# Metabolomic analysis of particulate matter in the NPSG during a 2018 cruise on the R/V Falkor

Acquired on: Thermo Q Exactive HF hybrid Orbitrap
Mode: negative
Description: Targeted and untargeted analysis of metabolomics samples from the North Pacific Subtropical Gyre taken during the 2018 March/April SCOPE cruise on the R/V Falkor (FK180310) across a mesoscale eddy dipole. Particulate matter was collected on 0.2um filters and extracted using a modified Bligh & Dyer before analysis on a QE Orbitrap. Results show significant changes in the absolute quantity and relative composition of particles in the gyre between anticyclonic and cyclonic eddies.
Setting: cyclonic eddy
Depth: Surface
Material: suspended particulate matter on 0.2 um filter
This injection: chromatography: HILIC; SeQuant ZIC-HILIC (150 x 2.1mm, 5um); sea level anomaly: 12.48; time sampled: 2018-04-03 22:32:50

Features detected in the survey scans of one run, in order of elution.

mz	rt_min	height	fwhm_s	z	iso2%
161.081	9.67	2.4e5	12	-	-
61.027	9.67	2.4e5	13	-	-
155.058	9.67	2.0e5	23	-	-
125.899	9.67	1.9e5	25	-	-
94.963	9.67	9.3e4	13	-	-
103.039	9.67	8.7e4	18	-	-
60.870	9.69	5.1e5	8	-	-
193.973	9.69	1.2e5	17	-	-
203.056	9.69	7.0e4	5	-	-
128.032	9.70	3.5e5	16	-	-
143.070	9.70	2.9e5	66	-	-
61.036	9.70	2.4e5	11	-	-
227.355	9.70	1.4e5	14	-	-
60.974	9.70	1.2e5	22	-	-
273.135	9.70	9.0e4	22	-	-
207.953	9.70	8.3e4	5	-	-
237.124	9.70	8.1e4	8	-	-
213.073	9.70	8.1e4	11	-	-
157.997	9.72	1.5e5	108	-	-
317.161	9.72	8.3e4	9	-	-
256.236	9.72	8.1e4	10	-	-
307.140	9.72	7.7e4	11	-	-
135.944	9.73	1.9e5	58	-	-
201.077	9.73	1.7e5	86	-	-
147.067	9.73	1.1e5	4	-	-
84.008	9.73	1.1e5	38	-	-
221.067	9.73	1.0e5	25	-	-
93.008	9.73	9.3e4	9	-	-
273.099	9.73	8.4e4	7	-	-
88.039	9.73	7.7e4	11	-	-
60.956	9.76	2.3e5	24	-	-
149.994	9.76	1.1e5	23	-	-
150.959	9.76	1.0e5	12	-	-
217.072	9.76	9.9e4	8	-	-
126.002	9.78	1.1e5	16	-	-
198.956	9.78	8.0e4	17	-	-
136.979	9.80	1.0e5	23	-	-
149.962	9.80	9.1e4	24	-	-
166.054	9.81	2.1e5	63	-	-
101.023	9.81	1.7e5	40	-	-
